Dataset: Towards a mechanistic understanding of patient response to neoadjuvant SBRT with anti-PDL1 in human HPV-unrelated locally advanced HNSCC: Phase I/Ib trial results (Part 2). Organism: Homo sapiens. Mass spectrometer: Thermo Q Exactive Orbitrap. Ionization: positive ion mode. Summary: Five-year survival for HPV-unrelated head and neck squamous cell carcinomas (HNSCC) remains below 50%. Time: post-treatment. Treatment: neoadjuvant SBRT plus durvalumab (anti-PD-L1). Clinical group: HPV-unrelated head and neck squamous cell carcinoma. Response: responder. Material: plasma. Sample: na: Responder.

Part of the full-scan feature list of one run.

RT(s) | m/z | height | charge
41 | 651.134 | 2.4e6 | -
41 | 217.082 | 2.1e6 | 1
41 | 607.170 | 1.6e6 | -
41 | 375.017 | 1.6e6 | 1
41 | 102.066 | 1.5e6 | -
41 | 104.070 | 1.4e6 | -
41 | 645.126 | 1.4e6 | 1
41 | 673.116 | 1.3e6 | -
41 | 667.108 | 8.1e5 | -
41 | 239.063 | 6.5e5 | -
41 | 257.074 | 6.2e5 | -
41 | 85.028 | 6.0e5 | -
41 | 365.300 | 5.8e5 | -
41 | 689.090 | 4.8e5 | -
41 | 293.097 | 3.5e8 | 1
41 | 118.086 | 9.4e7 | 1
41 | 204.123 | 7.5e7 | 1
41 | 132.102 | 5.8e7 | 1
41 | 265.203 | 4.0e7 | 2
41 | 72.081 | 2.0e7 | -
41 | 182.081 | 1.9e7 | 1
41 | 169.035 | 1.6e7 | 1
41 | 86.096 | 1.5e7 | 1
41 | 160.133 | 1.3e7 | 1
41 | 529.399 | 1.2e7 | 1
41 | 229.154 | 1.1e7 | 1
41 | 144.982 | 8.9e6 | -
41 | 150.058 | 7.2e6 | 1
41 | 136.076 | 5.8e6 | 1
41 | 130.086 | 5.8e6 | 1
41 | 160.060 | 5.3e6 | 1
41 | 165.055 | 4.7e6 | 1
41 | 192.159 | 4.0e6 | -
41 | 235.092 | 3.7e6 | -
41 | 215.016 | 3.6e6 | -
41 | 146.980 | 3.6e6 | -
41 | 249.108 | 3.5e6 | 1
41 | 218.138 | 3.4e6 | 1
41 | 102.128 | 2.5e6 | -
41 | 137.046 | 2.4e6 | -
41 | 144.102 | 2.3e6 | -
41 | 232.154 | 2.3e6 | -
41 | 276.144 | 2.2e6 | 1
41 | 133.032 | 1.9e6 | -
41 | 123.044 | 1.5e6 | -
41 | 102.055 | 1.3e6 | -
41 | 147.044 | 1.1e6 | -
41 | 158.117 | 1.1e6 | -
41 | 163.054 | 1.1e6 | -
41 | 153.066 | 1.1e6 | -
41 | 241.154 | 1.0e6 | -
41 | 148.097 | 1.0e6 | -
41 | 236.998 | 9.9e5 | -
41 | 119.016 | 9.8e5 | -
41 | 188.128 | 9.4e5 | -
41 | 505.089 | 8.7e5 | -
41 | 585.188 | 8.0e5 | -
41 | 153.139 | 6.9e5 | -
41 | 172.133 | 6.7e5 | -
41 | 119.049 | 6.7e5 | -
41 | 202.118 | 6.6e5 | -
41 | 194.117 | 6.4e5 | -
41 | 270.958 | 5.9e5 | -
41 | 187.058 | 5.7e5 | -
41 | 88.112 | 5.5e5 | -
41 | 210.061 | 4.9e5 | -
41 | 248.976 | 4.8e5 | -
41 | 389.988 | 4.7e5 | -
41 | 354.011 | 4.6e5 | -
41 | 527.071 | 4.5e5 | -
41 | 148.043 | 4.4e5 | -
41 | 104.053 | 4.3e5 | -
41 | 209.092 | 4.2e5 | -
41 | 219.098 | 4.2e5 | -
41 | 189.123 | 3.9e5 | -
41 | 166.086 | 1.5e7 | 1
41 | 282.170 | 3.4e6 | 1
41 | 186.112 | 1.8e6 | -
41 | 432.047 | 1.6e6 | 1
41 | 98.984 | 1.5e6 | -
41 | 84.044 | 7.0e5 | -
41 | 212.143 | 5.8e5 | -
41 | 191.017 | 5.8e5 | -
41 | 241.031 | 5.7e5 | -
41 | 457.020 | 3.9e5 | -
42 | 188.070 | 5.3e6 | 1
42 | 205.097 | 4.4e6 | 1
42 | 227.079 | 8.1e5 | -
42 | 185.115 | 4.0e5 | -
42 | 142.948 | 9.0e5 | -
42 | 111.519 | 8.3e5 | -
42 | 102.034 | 7.6e5 | -
42 | 167.013 | 4.8e5 | -
42 | 140.986 | 4.7e5 | -
42 | 247.144 | 4.7e5 | -
42 | 100.011 | 3.9e5 | -
42 | 198.097 | 1.4e6 | 1
42 | 389.973 | 4.6e5 | -
43 | 629.152 | 2.6e6 | 1
43 | 645.126 | 6.2e5 | -
44 | 296.105 | 4.6e5 | -
44 | 83.060 | 1.8e7 | -
44 | 84.081 | 1.6e7 | 1
45 | 170.096 | 9.7e5 | -
45 | 381.986 | 3.1e6 | 1
45 | 367.991 | 1.2e6 | 1
45 | 146.027 | 1.1e6 | 1
45 | 371.997 | 7.1e5 | -
45 | 403.967 | 4.6e5 | 1
46 | 660.082 | 4.0e5 | 1
46 | 585.188 | 1.1e6 | 1
46 | 607.170 | 9.9e5 | -
46 | 331.045 | 6.1e5 | -
46 | 641.108 | 5.0e5 | -
46 | 160.060 | 4.3e6 | -
47 | 74.060 | 5.7e6 | -
47 | 247.092 | 1.1e6 | -
47 | 189.087 | 3.5e6 | 1
47 | 187.071 | 6.3e5 | 1
47 | 370.999 | 4.7e5 | -
47 | 317.056 | 1.2e6 | -
48 | 76.076 | 4.7e5 | -
48 | 88.076 | 7.8e5 | -
48 | 930.190 | 4.1e5 | 1
50 | 351.012 | 7.7e5 | -
50 | 350.015 | 4.1e6 | -
50 | 349.017 | 2.5e6 | -
50 | 638.099 | 1.1e6 | 1
50 | 204.123 | 9.4e5 | 1
50 | 642.106 | 8.4e5 | -
50 | 342.015 | 6.1e5 | 1
51 | 169.035 | 8.9e5 | -
52 | 150.058 | 9.4e5 | 1
52 | 137.046 | 4.0e5 | -
52 | 182.081 | 2.7e6 | 1
52 | 136.076 | 1.0e6 | -
52 | 165.055 | 6.5e5 | -
52 | 210.061 | 4.4e5 | -
55 | 346.009 | 7.3e6 | -
56 | 344.013 | 4.1e5 | -
58 | 132.102 | 6.7e6 | 1
58 | 86.096 | 2.1e6 | 1
58 | 174.957 | 7.0e5 | -
62 | 80.049 | 3.1e6 | -
62 | 371.019 | 1.3e6 | 1
62 | 347.012 | 6.9e5 | -
62 | 337.014 | 4.1e5 | 1
64 | 82.065 | 1.2e6 | -
64 | 153.066 | 5.0e5 | -
65 | 102.091 | 1.9e6 | -
65 | 85.076 | 6.1e5 | -
72 | 143.040 | 6.9e5 | -
75 | 100.510 | 8.8e5 | -
81 | 131.534 | 7.6e5 | -
81 | 134.972 | 5.5e5 | -
81 | 126.972 | 7.0e5 | -
81 | 158.003 | 5.6e5 | -
83 | 98.512 | 1.1e6 | -
86 | 139.982 | 7.7e5 | -
87 | 144.957 | 1.2e6 | -
87 | 162.967 | 9.3e5 | -
88 | 141.959 | 7.0e5 | -
89 | 113.964 | 1.2e6 | -
89 | 172.956 | 4.3e5 | -
89 | 116.972 | 4.0e5 | -
89 | 99.512 | 2.1e6 | -
91 | 120.081 | 1.5e6 | 1
91 | 166.086 | 3.2e6 | 1
94 | 100.076 | 2.2e6 | 1
94 | 102.091 | 1.5e6 | -
98 | 79.021 | 4.8e5 | -
101 | 102.128 | 1.2e6 | 1
101 | 194.117 | 7.0e5 | -
102 | 158.961 | 6.5e5 | -
102 | 100.011 | 3.5e6 | -
102 | 116.962 | 1.4e6 | -
102 | 115.964 | 1.0e6 | -
102 | 117.959 | 4.2e5 | -
103 | 144.982 | 1.0e8 | 1
103 | 185.983 | 6.5e6 | -
103 | 121.966 | 5.3e6 | -
103 | 103.955 | 4.7e6 | -
103 | 184.985 | 3.5e6 | -
103 | 232.154 | 2.9e6 | 1
103 | 123.964 | 2.3e6 | -
103 | 105.954 | 1.8e6 | -
103 | 189.980 | 1.8e6 | -
103 | 163.133 | 1.6e6 | 1
103 | 186.981 | 1.4e6 | -
103 | 175.955 | 1.2e6 | -
103 | 279.159 | 1.1e6 | 1
103 | 149.023 | 1.1e6 | 1
103 | 174.957 | 9.0e5 | -
103 | 141.994 | 8.2e5 | -
103 | 191.978 | 8.0e5 | -
103 | 153.139 | 7.5e5 | -
103 | 145.979 | 6.1e5 | -
103 | 200.972 | 6.1e5 | -
103 | 148.953 | 5.6e5 | -
103 | 199.988 | 4.8e5 | -
